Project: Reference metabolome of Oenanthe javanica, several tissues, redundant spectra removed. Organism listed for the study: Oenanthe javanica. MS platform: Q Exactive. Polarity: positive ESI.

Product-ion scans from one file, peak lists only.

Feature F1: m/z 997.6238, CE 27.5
86.097 <251>
125.000 <159>
184.073 <999>
520.339 <215>

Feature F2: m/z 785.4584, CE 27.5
71.360 <26>
71.364 <44>
85.817 <22>
139.854 <23>
228.300 <25>
658.318 <25>
785.460 <999>

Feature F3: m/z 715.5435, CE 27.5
55.055 <197>
57.071 <142>
67.055 <396>
69.071 <156>
79.055 <282>
81.070 <326>
91.055 <382>
93.070 <167>
95.086 <232>
105.070 <220>
155.085 <132>
203.085 <134>
229.101 <144>
239.085 <157>
241.101 <185>
243.116 <159>
253.101 <270>
255.117 <139>
265.100 <198>
266.109 <133>
267.116 <227>
277.100 <201>
279.117 <225>
281.133 <170>
289.100 <150>
290.110 <135>
291.117 <194>
293.132 <167>
302.109 <140>
303.116 <201>
305.134 <186>
317.131 <163>
319.148 <139>
683.268 <212>
697.530 <246>
715.544 <999>

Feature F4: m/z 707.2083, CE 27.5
119.019 <137>
131.019 <62>
143.019 <172>
145.034 <68>
155.019 <90>
157.034 <39>
161.029 <191>
167.019 <52>
173.029 <187>
185.029 <368>
187.045 <38>
197.029 <141>
203.040 <109>
215.040 <77>
227.040 <77>
245.050 <999>
246.051 <40>
257.050 <47>
263.061 <131>
275.061 <110>
293.072 <34>
305.071 <118>
335.082 <39>
365.093 <447>
383.103 <37>
425.114 <362>

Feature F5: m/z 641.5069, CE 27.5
55.055 <148>
67.055 <308>
79.055 <170>
81.070 <233>
91.055 <264>
93.070 <174>
95.086 <143>
105.070 <120>
179.085 <104>
203.085 <119>
215.086 <118>
217.101 <124>
228.093 <101>
229.101 <147>
239.085 <129>
241.101 <166>
243.116 <109>
252.093 <129>
253.101 <201>
265.101 <205>
267.117 <131>
277.101 <207>
278.109 <127>
279.117 <190>
289.101 <165>
290.109 <143>
291.116 <226>
292.124 <100>
303.116 <230>
304.124 <126>
305.132 <188>
317.132 <156>
319.147 <115>
331.147 <115>
417.257 <117>
641.508 <999>

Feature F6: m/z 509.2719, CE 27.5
67.055 <14>
79.055 <8>
81.070 <12>
83.050 <5>
91.055 <10>
93.070 <5>
95.086 <5>
105.071 <5>
109.101 <7>
117.070 <5>
119.085 <7>
143.085 <5>
145.101 <9>
152.853 <5>
273.170 <9>
509.271 <999>

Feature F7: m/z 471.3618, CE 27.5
55.055 <212>
57.071 <115>
67.055 <279>
69.071 <128>
79.055 <205>
81.071 <209>
91.055 <269>
93.070 <151>
95.086 <173>
105.070 <157>
107.050 <135>
117.070 <155>
129.070 <179>
141.069 <136>
153.070 <125>
155.086 <147>
159.081 <172>
165.070 <224>
167.086 <201>
178.077 <160>
179.085 <199>
191.085 <220>
193.101 <153>
202.078 <152>
203.085 <281>
204.093 <125>
205.101 <227>
215.086 <206>
217.101 <190>
219.117 <169>
228.093 <112>
229.101 <147>
231.116 <131>
233.095 <139>
243.116 <114>
471.362 <999>

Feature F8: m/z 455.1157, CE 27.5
96.052 <12>
112.896 <127>
233.854 <11>
455.116 <999>

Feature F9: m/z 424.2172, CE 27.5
56.981 <390>
67.055 <559>
69.034 <454>
70.066 <999>
79.055 <451>
85.029 <783>
87.008 <450>
91.054 <471>
93.070 <529>
111.045 <438>
119.086 <616>
133.101 <913>
141.127 <573>
163.132 <424>
175.148 <720>
176.152 <634>
258.159 <426>
357.701 <404>
362.160 <455>
363.335 <427>
401.344 <450>

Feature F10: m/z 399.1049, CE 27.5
55.055 <151>
56.966 <113>
70.066 <209>
71.086 <193>
83.050 <161>
85.029 <162>
85.102 <172>
86.097 <173>
97.029 <288>
98.976 <331>
99.971 <128>
101.060 <337>
116.986 <267>
128.985 <167>
129.054 <282>
131.978 <116>
136.062 <334>
146.997 <139>
147.065 <338>
189.008 <115>
198.020 <132>
219.016 <168>
237.029 <390>
250.094 <269>
255.053 <173>
339.078 <128>
357.083 <240>
399.100 <999>

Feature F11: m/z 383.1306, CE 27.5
70.066 <17>
81.034 <12>
84.081 <15>
85.029 <27>
88.031 <10>
120.934 <11>
147.044 <28>
163.039 <20>
331.264 <11>
383.131 <999>

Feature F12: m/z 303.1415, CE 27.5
55.055 <9>
56.965 <9>
70.066 <17>
72.081 <10>
79.055 <8>
81.070 <14>
84.045 <7>
84.081 <8>
91.054 <10>
93.070 <9>
95.049 <11>
95.086 <18>
97.065 <9>
105.070 <8>
107.086 <7>
116.070 <7>
119.086 <8>
120.081 <7>
133.101 <7>
137.023 <12>
137.059 <7>
145.101 <8>
147.043 <9>
153.018 <16>
165.018 <10>
180.100 <7>
201.055 <9>
213.097 <10>
229.049 <20>
234.990 <9>
243.111 <13>
257.045 <22>
257.128 <7>
267.112 <8>
285.122 <16>
303.141 <999>
